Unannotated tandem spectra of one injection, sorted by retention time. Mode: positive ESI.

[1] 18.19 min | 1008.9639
Peak m/z	RelativeIntensity
100.1119	33.2
117.1386	4.9
364.3567	22.3
381.3834	100.0
645.6285	94.2
707.5922	3.8

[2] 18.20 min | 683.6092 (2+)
Peak m/z	RelativeIntensity
100.1120	46.0
105.0698	37.7
117.0699	18.7
131.0853	22.5
381.3834	29.3
382.3863	62.6
383.3899	46.9
384.3256	100.0
401.3517	33.1
647.6358	65.1

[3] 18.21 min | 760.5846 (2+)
Peak m/z	RelativeIntensity
86.0963	9.8
105.0698	4.0
124.9998	3.3
184.0732	100.0
384.3255	7.5
401.3528	4.5
415.3757	4.8
416.3780	3.1

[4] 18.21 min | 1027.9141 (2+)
Peak m/z	RelativeIntensity
105.0698	15.4
117.0696	9.8
131.0853	11.2
355.2993	18.4
384.2762	6.5
384.3253	100.0
385.3295	10.9
401.3521	54.4
665.5973	38.1
870.0643	5.1

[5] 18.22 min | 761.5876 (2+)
Peak m/z	RelativeIntensity
86.0963	7.4
184.0732	100.0
185.0768	11.9

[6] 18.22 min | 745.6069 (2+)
Peak m/z	RelativeIntensity
60.0810	3.0
86.0962	6.9
105.0700	4.5
124.9994	3.3
184.0732	100.0
185.0771	5.1
384.3247	4.9
386.3425	3.5

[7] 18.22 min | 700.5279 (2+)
Peak m/z	RelativeIntensity
69.0698	19.8
81.0698	26.3
83.0854	18.8
95.0853	27.8
105.0697	23.8
135.1165	14.4
266.2842	16.5
311.2569	21.0
337.2732	100.0
364.2596	19.9

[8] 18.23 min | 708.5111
Peak m/z	RelativeIntensity
184.0732	3.8
383.1399	6.5
439.2017	34.4
495.2656	100.0
551.3278	58.1
607.3899	38.1
663.4528	13.8

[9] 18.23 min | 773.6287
Peak m/z	RelativeIntensity
86.0964	7.8
124.9998	4.0
184.0733	100.0
185.0769	4.1

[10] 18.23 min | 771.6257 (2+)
Peak m/z	RelativeIntensity
86.0963	7.8
124.9997	3.1
184.0732	100.0
185.0768	3.1

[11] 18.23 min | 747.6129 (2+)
Peak m/z	RelativeIntensity
86.0963	6.9
105.0698	9.1
131.0855	6.9
184.0733	100.0
185.0768	5.5
384.3255	26.5
385.3287	33.0
401.3520	14.1
402.3559	20.5
666.6011	9.5

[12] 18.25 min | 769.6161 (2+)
Peak m/z	RelativeIntensity
86.0963	7.8
184.0733	100.0
185.0769	4.6

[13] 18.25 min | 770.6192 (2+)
Peak m/z	RelativeIntensity
86.0963	7.2
124.9997	3.3
184.0732	100.0
185.0768	6.3

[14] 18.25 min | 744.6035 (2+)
Peak m/z	RelativeIntensity
86.0963	7.0
124.9997	3.1
184.0732	100.0
185.0769	5.1
384.3267	3.4
386.3417	4.3

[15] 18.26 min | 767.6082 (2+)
Peak m/z	RelativeIntensity
86.0963	8.3
184.0732	100.0
185.0767	5.5

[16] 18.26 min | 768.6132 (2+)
Peak m/z	RelativeIntensity
86.0963	7.6
124.9997	3.2
184.0732	100.0
185.0766	3.5

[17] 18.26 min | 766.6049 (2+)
Peak m/z	RelativeIntensity
86.0963	8.6
124.9999	3.3
184.0733	100.0
185.0767	7.1

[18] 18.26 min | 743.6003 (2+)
Peak m/z	RelativeIntensity
86.0964	6.9
124.9996	3.3
184.0732	100.0
185.0769	4.7

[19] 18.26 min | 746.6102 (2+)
Peak m/z	RelativeIntensity
86.0962	8.8
105.0698	8.9
117.0697	5.2
131.0853	7.9
184.0732	100.0
185.0769	7.8
355.2994	9.6
384.3254	63.5
401.3519	35.8
665.5959	10.7

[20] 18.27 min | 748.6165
Peak m/z	RelativeIntensity
86.0962	6.7
124.9999	3.1
184.0732	100.0
185.0767	9.6
385.3281	4.7

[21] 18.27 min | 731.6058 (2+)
Peak m/z	RelativeIntensity
86.0963	5.8
105.0698	12.2
184.0732	100.0
384.3254	9.4
385.3288	11.2
386.3410	14.1
387.3445	20.3
401.3509	4.0
402.3553	5.0
404.3715	5.0

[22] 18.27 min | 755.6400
Peak m/z	RelativeIntensity
86.0963	8.1
124.9996	3.0
184.0732	100.0
185.0768	3.8

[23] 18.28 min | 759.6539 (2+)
Peak m/z	RelativeIntensity
86.0962	8.1
105.0698	3.5
124.9998	3.8
184.0732	100.0
185.0766	3.7
414.3735	3.8
415.3759	4.8

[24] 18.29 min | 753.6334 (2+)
Peak m/z	RelativeIntensity
86.0963	8.9
124.9995	3.5
184.0732	100.0
185.0768	3.7

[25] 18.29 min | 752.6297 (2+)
Peak m/z	RelativeIntensity
86.0963	7.0
184.0732	100.0
185.0771	8.1

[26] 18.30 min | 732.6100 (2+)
Peak m/z	RelativeIntensity
86.0963	8.4
105.0698	5.8
184.0732	100.0
185.0768	10.8
384.3258	7.4
385.3301	5.0
386.3371	6.5
387.3442	8.3
388.3477	5.6
401.3511	4.4

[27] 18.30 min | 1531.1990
Peak m/z	RelativeIntensity
124.9994	6.0
184.0732	100.0
185.0766	4.1

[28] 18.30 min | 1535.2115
Peak m/z	RelativeIntensity
124.9996	5.8
184.0732	100.0
185.0768	5.0

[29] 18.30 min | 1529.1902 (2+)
Peak m/z	RelativeIntensity
124.9997	5.2
184.0732	100.0
185.0767	4.6

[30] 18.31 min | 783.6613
Peak m/z	RelativeIntensity
86.0963	9.0
125.0000	3.4
146.9816	3.4
184.0733	100.0
185.0771	4.0

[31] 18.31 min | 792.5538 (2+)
Peak m/z	RelativeIntensity
86.0963	8.5
124.9998	3.3
184.0733	100.0
185.0770	12.6
186.0782	3.2
651.5349	8.5

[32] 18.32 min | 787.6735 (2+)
Peak m/z	RelativeIntensity
86.0963	7.2
124.9996	3.6
184.0732	100.0
185.0769	12.6

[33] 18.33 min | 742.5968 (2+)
Peak m/z	RelativeIntensity
86.0963	7.0
184.0733	100.0
185.0770	3.5

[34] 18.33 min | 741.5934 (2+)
Peak m/z	RelativeIntensity
86.0963	7.1
124.9996	3.5
184.0732	100.0
185.0769	5.8

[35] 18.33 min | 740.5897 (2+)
Peak m/z	RelativeIntensity
86.0963	6.7
184.0732	100.0
185.0771	4.3

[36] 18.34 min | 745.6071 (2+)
Peak m/z	RelativeIntensity
86.0963	7.3
124.9998	3.5
184.0733	100.0
185.0771	4.9

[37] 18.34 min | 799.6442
Peak m/z	RelativeIntensity
86.0963	7.1
124.9999	3.7
184.0732	100.0
185.0767	4.0

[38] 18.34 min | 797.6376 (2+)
Peak m/z	RelativeIntensity
86.0963	8.7
124.9999	3.3
184.0732	100.0
185.0770	4.2
656.5565	3.1

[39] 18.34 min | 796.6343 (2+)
Peak m/z	RelativeIntensity
86.0964	6.9
184.0733	100.0
185.0769	6.4
655.5490	3.4

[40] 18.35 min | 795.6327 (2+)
Peak m/z	RelativeIntensity
86.0963	8.3
184.0732	100.0
185.0765	5.6
654.5453	8.2

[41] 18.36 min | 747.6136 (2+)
Peak m/z	RelativeIntensity
86.0964	8.1
105.0699	4.2
124.9996	3.2
184.0733	100.0
185.0765	3.7
384.3258	16.7
385.3289	19.1
401.3524	8.1
402.3552	11.8
666.6011	4.7

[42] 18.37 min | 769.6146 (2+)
Peak m/z	RelativeIntensity
86.0963	7.7
184.0732	100.0
185.0769	4.7

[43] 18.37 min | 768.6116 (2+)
Peak m/z	RelativeIntensity
86.0963	7.7
124.9995	3.8
184.0732	100.0
185.0767	3.8

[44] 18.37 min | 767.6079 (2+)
Peak m/z	RelativeIntensity
86.0963	7.6
124.9996	3.1
184.0732	100.0
185.0767	5.9

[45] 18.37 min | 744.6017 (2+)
Peak m/z	RelativeIntensity
86.0964	7.0
105.0698	3.3
184.0733	100.0
185.0768	3.8
384.3255	4.7
386.3406	4.7
603.5315	3.4

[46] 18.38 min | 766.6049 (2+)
Peak m/z	RelativeIntensity
86.0963	8.6
124.9996	3.8
184.0733	100.0
185.0771	6.2

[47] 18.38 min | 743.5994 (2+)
Peak m/z	RelativeIntensity
86.0965	6.8
184.0733	100.0
185.0768	5.0

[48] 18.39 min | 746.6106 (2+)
Peak m/z	RelativeIntensity
105.0698	18.0
117.0696	8.9
131.0853	13.5
145.1009	5.4
184.0732	68.1
355.2989	15.5
367.2996	5.3
384.3254	100.0
401.3520	56.6
665.5973	17.7

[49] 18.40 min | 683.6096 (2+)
Peak m/z	RelativeIntensity
100.1119	55.0
105.0699	37.6
117.0697	16.5
131.0854	24.5
381.3836	39.0
382.3865	77.7
383.3896	63.7
384.3255	100.0
401.3522	34.0
647.6349	85.0

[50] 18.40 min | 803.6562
Peak m/z	RelativeIntensity
86.0965	7.0
184.0733	100.0
185.0767	4.3

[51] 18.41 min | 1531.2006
Peak m/z	RelativeIntensity
124.9997	6.4
184.0733	100.0
185.0768	6.0

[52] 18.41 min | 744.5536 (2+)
Peak m/z	RelativeIntensity
69.0699	8.2
81.0698	9.8
83.0855	8.9
86.0964	7.7
95.0854	13.7
97.1010	7.2
184.0732	100.0
384.3256	9.2
386.3421	10.1
603.5339	38.1

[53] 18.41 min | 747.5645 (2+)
Peak m/z	RelativeIntensity
105.0697	17.2
117.0699	11.8
131.0854	14.4
184.0733	100.0
384.3258	54.7
385.3290	69.0
401.3524	31.4
402.3557	39.9
606.5439	42.5
666.6003	18.5

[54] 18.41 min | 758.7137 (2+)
Peak m/z	RelativeIntensity
74.0964	21.5
86.0964	9.4
105.0698	33.6
131.0853	10.2
184.0732	100.0
185.0768	8.7
384.3252	52.1
401.3523	25.7
414.3722	85.9
431.4003	16.2

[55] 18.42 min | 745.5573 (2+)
Peak m/z	RelativeIntensity
69.0698	6.5
81.0699	7.3
83.0854	7.2
86.0965	7.0
95.0855	9.1
97.1010	5.8
109.1011	4.8
184.0733	100.0
185.0774	4.8
604.5363	37.5

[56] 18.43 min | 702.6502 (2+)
Peak m/z	RelativeIntensity
105.0698	36.4
117.0698	15.1
131.0855	24.0
355.2993	13.3
356.3019	13.6
358.3100	19.1
384.3257	82.6
385.3288	100.0
401.3524	34.2
402.3557	46.3

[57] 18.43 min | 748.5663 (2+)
Peak m/z	RelativeIntensity
81.0696	7.9
83.0855	7.9
95.0855	11.3
109.1009	7.9
184.0732	100.0
384.3263	14.6
385.3288	27.0
386.3317	13.7
402.3547	13.8
607.5475	41.1

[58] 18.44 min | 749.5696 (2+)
Peak m/z	RelativeIntensity
67.0542	3.8
69.0698	6.8
81.0698	5.5
83.0855	6.5
86.0963	6.6
95.0856	7.5
97.1010	4.3
184.0732	100.0
185.0767	6.9
608.5498	32.6

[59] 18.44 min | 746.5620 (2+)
Peak m/z	RelativeIntensity
105.0698	15.4
117.0697	9.8
131.0854	13.2
184.0732	21.9
355.2997	14.9
367.2987	5.5
384.3255	100.0
401.3521	49.7
605.5394	6.6
665.5956	15.3

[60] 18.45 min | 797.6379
Peak m/z	RelativeIntensity
86.0964	8.2
124.9996	3.2
184.0732	100.0
185.0768	3.8

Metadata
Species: Homo sapiens
MS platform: Thermo Q Exactive Orbitrap
Time: 24 hours
Strain: A549
Method: reversed phase C30, positive mode
Genotype: wild type
Material: lung cancer cells
Sample: treatment: 10pc FBS and [U-13C6] glucose
Project: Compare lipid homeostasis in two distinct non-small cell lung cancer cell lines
